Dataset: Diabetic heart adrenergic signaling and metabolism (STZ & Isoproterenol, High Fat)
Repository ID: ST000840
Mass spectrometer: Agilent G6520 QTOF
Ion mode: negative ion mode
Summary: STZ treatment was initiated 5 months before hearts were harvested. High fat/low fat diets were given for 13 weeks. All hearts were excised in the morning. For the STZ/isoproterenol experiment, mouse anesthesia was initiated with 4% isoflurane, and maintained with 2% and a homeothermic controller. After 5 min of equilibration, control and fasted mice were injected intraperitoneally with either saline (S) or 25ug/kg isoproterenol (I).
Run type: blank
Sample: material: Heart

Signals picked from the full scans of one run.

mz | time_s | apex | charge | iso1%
599.241 | 147 | 1.5e3 | - | -
336.327 | 148 | 2.0e4 | - | -
794.946 | 152 | 1.5e3 | - | -
845.649 | 158 | 1.9e3 | - | -
116.963 | 158 | 1.8e3 | - | -
477.325 | 161 | 1.4e3 | - | -
248.973 | 165 | 1.7e3 | - | -
505.357 | 166 | 1.6e3 | - | -
590.410 | 167 | 1.5e3 | 1 | 37
562.377 | 168 | 1.8e3 | - | -
845.652 | 171 | 2.0e3 | - | -
116.964 | 174 | 1.5e3 | - | -
442.135 | 176 | 1.4e3 | - | -
421.227 | 178 | 8.4e4 | 1 | 22
368.977 | 183 | 4.1e4 | 1 | 8
412.967 | 183 | 5.1e3 | 1 | 12
168.990 | 183 | 2.0e3 | - | -
293.179 | 185 | 3.0e3 | - | -
297.048 | 185 | 2.2e3 | - | -
353.202 | 189 | 1.4e3 | - | -
279.164 | 190 | 2.4e3 | - | -
318.980 | 190 | 2.3e3 | - | -
309.175 | 190 | 1.3e3 | - | -
339.199 | 192 | 1.5e3 | - | -
265.148 | 193 | 9.1e3 | 1 | 16
426.969 | 194 | 3.4e4 | 1 | 9
846.624 | 196 | 1.5e3 | - | -
325.185 | 198 | 2.0e4 | 1 | 22
207.138 | 198 | 6.9e3 | 1 | 17
268.983 | 198 | 3.6e3 | - | -
207.070 | 199 | 5.2e3 | - | -
183.011 | 202 | 1.4e3 | - | -
311.169 | 203 | 3.3e4 | 1 | 20
767.543 | 208 | 1.5e3 | - | -
297.153 | 209 | 1.6e4 | 1 | 20
258.919 | 225 | 1.4e3 | - | -
794.166 | 226 | 1.4e3 | - | -
165.041 | 228 | 2.9e3 | 1 | 16
795.165 | 231 | 2.0e3 | - | -
251.096 | 232 | 3.4e3 | 1 | 17
248.973 | 234 | 1.7e3 | - | -
793.167 | 237 | 2.2e3 | - | -
223.029 | 238 | 3.2e3 | - | -
442.136 | 239 | 2.3e3 | - | -
239.060 | 240 | 3.0e3 | - | -
281.249 | 241 | 6.9e3 | 1 | 22
337.312 | 242 | 2.6e3 | - | -
285.100 | 243 | 1.5e3 | - | -
283.265 | 244 | 3.0e5 | 1 | 19
279.233 | 244 | 7.5e3 | 1 | 21
599.233 | 244 | 2.1e3 | 1 | 51
635.209 | 244 | 2.0e3 | - | -
406.158 | 245 | 2.4e3 | - | -
271.103 | 246 | 1.9e3 | - | -
269.249 | 247 | 1.6e4 | 1 | 20
311.295 | 247 | 4.2e3 | 1 | 23
405.156 | 248 | 6.7e3 | - | -
766.539 | 248 | 2.3e3 | - | -
255.233 | 252 | 1.9e5 | 1 | 18
646.614 | 252 | 1.7e3 | - | -
325.033 | 252 | 1.5e3 | - | -
521.110 | 252 | 1.4e3 | - | -
846.625 | 255 | 2.4e3 | - | -
116.961 | 255 | 1.6e3 | - | -
465.130 | 255 | 1.6e3 | - | -
325.031 | 259 | 1.5e3 | - | -
297.244 | 260 | 9.5e3 | 1 | 19
241.217 | 261 | 1.7e4 | 1 | 17
367.245 | 261 | 2.2e3 | - | -
795.481 | 261 | 1.6e3 | - | -
271.105 | 262 | 2.2e3 | - | -
656.575 | 263 | 2.9e3 | 1 | 51
519.111 | 263 | 2.0e3 | 1 | 45
267.233 | 263 | 1.5e3 | - | -
156.064 | 264 | 6.6e3 | - | -
795.979 | 264 | 1.5e3 | - | -
682.590 | 265 | 5.6e3 | 1 | 53
176.039 | 266 | 1.9e3 | - | -
198.075 | 267 | 4.1e3 | - | -
1037.073 | 267 | 2.3e3 | - | -
684.596 | 268 | 3.9e3 | 1 | 46
670.590 | 268 | 2.5e3 | 1 | 54
331.268 | 268 | 2.1e3 | - | -
234.042 | 268 | 1.7e3 | - | -
227.201 | 269 | 3.2e4 | 1 | 16
289.058 | 269 | 1.3e3 | - | -
371.066 | 270 | 3.3e3 | - | -
722.973 | 270 | 1.8e3 | - | -
174.031 | 271 | 3.6e3 | - | -
258.921 | 272 | 2.7e3 | - | -
247.043 | 272 | 2.1e3 | - | -
297.047 | 272 | 1.8e3 | - | -
116.072 | 273 | 7.1e5 | 1 | 6
747.479 | 273 | 3.3e3 | 1 | 41
255.133 | 274 | 7.8e3 | - | -
746.973 | 274 | 2.0e3 | - | -
211.079 | 275 | 1.8e3 | - | -
116.963 | 276 | 1.4e3 | - | -
325.032 | 277 | 1.4e3 | - | -
213.186 | 279 | 4.1e3 | - | -
747.979 | 279 | 2.5e3 | - | -
299.203 | 279 | 2.0e3 | - | -
824.580 | 280 | 1.4e3 | - | -
269.214 | 281 | 4.6e3 | 1 | 22
746.473 | 281 | 2.0e3 | - | -
822.581 | 283 | 2.8e3 | - | -
271.103 | 283 | 1.7e3 | - | -
465.131 | 283 | 1.4e3 | - | -
722.472 | 284 | 2.1e3 | - | -
299.257 | 285 | 1.9e3 | - | -
287.003 | 286 | 2.0e3 | - | -
823.588 | 286 | 1.6e3 | - | -
849.631 | 287 | 1.4e3 | - | -
848.615 | 290 | 2.1e3 | - | -
199.170 | 292 | 3.6e3 | 1 | 20
807.994 | 300 | 1.3e3 | - | -
293.178 | 314 | 1.7e3 | - | -
256.237 | 324 | 1.4e3 | - | -
116.964 | 330 | 1.7e3 | - | -
171.138 | 334 | 2.4e3 | - | -
722.468 | 346 | 1.4e3 | - | -
158.127 | 356 | 2.6e3 | - | -
683.593 | 359 | 1.4e3 | - | -
157.124 | 360 | 2.5e4 | - | -
742.539 | 370 | 2.0e3 | - | -
313.080 | 382 | 1.8e3 | - | -
870.184 | 383 | 2.1e3 | - | -
868.186 | 386 | 2.5e3 | - | -
871.182 | 386 | 1.5e3 | - | -
239.060 | 388 | 3.6e3 | - | -
223.029 | 389 | 3.7e3 | - | -
867.186 | 391 | 2.9e3 | - | -
165.041 | 392 | 1.6e3 | - | -
869.184 | 393 | 3.0e3 | - | -
143.108 | 403 | 2.7e3 | - | -
635.209 | 404 | 1.4e3 | - | -
110.977 | 405 | 1.7e3 | - | -
248.973 | 410 | 1.5e3 | - | -
658.575 | 429 | 1.3e3 | - | -
443.132 | 430 | 1.6e3 | - | -
657.578 | 433 | 1.4e3 | - | -
129.092 | 456 | 1.4e3 | - | -
270.209 | 459 | 2.5e3 | 1 | 24
256.237 | 469 | 1.4e3 | - | -
748.485 | 479 | 1.5e3 | - | -
747.979 | 482 | 2.9e3 | - | -
175.043 | 491 | 1.1e4 | - | -
750.545 | 492 | 1.8e3 | - | -
115.077 | 495 | 2.3e3 | - | -
331.268 | 496 | 1.4e3 | - | -
176.046 | 499 | 1.4e3 | - | -
154.947 | 506 | 2.1e3 | - | -
245.105 | 506 | 1.6e3 | - | -
264.158 | 507 | 4.2e3 | - | -
242.177 | 508 | 1.2e5 | 1 | 15
300.135 | 508 | 2.7e3 | 1 | 25
245.102 | 508 | 1.6e3 | - | -
278.153 | 509 | 3.1e3 | 1 | 14
225.150 | 509 | 2.5e3 | - | -
571.498 | 510 | 1.4e3 | - | -
245.103 | 527 | 1.6e3 | - | -
228.161 | 529 | 2.4e3 | 1 | 18
248.974 | 537 | 1.3e3 | - | -
121.030 | 540 | 2.9e3 | - | -
214.145 | 560 | 3.2e3 | - | -
256.237 | 576 | 1.4e3 | - | -
180.928 | 588 | 2.1e3 | - | -
122.968 | 590 | 5.5e3 | - | -
188.940 | 590 | 4.6e3 | - | -
246.898 | 592 | 2.6e3 | - | -
200.890 | 595 | 1.6e3 | - | -
238.885 | 599 | 1.6e3 | - | -
256.853 | 602 | 1.8e3 | - | -
258.849 | 605 | 1.7e3 | - | -
92.928 | 614 | 3.7e3 | - | -
150.886 | 614 | 2.0e3 | - | -
152.884 | 614 | 2.0e3 | - | -
312.909 | 614 | 1.9e3 | - | -
208.934 | 615 | 2.7e3 | - | -
270.798 | 615 | 2.3e3 | - | -
247.042 | 615 | 1.6e3 | - | -
286.911 | 615 | 1.4e3 | - | -
258.921 | 616 | 3.9e3 | - | -
268.802 | 616 | 2.6e3 | - | -
266.805 | 616 | 2.0e3 | - | -
443.133 | 616 | 1.5e3 | - | -
232.924 | 617 | 4.5e3 | - | -
94.925 | 618 | 2.5e3 | - | -
256.852 | 620 | 1.9e3 | - | -
959.974 | 621 | 1.4e3 | - | -
198.893 | 622 | 2.3e3 | - | -
180.928 | 624 | 2.0e3 | - | -
228.932 | 627 | 1.5e3 | - | -
238.885 | 630 | 1.5e3 | - | -
248.972 | 630 | 1.4e3 | - | -
141.017 | 631 | 5.3e3 | - | -
188.939 | 631 | 4.5e3 | - | -
283.264 | 632 | 2.7e3 | - | -
204.914 | 633 | 1.7e3 | - | -
246.898 | 635 | 2.8e3 | - | -
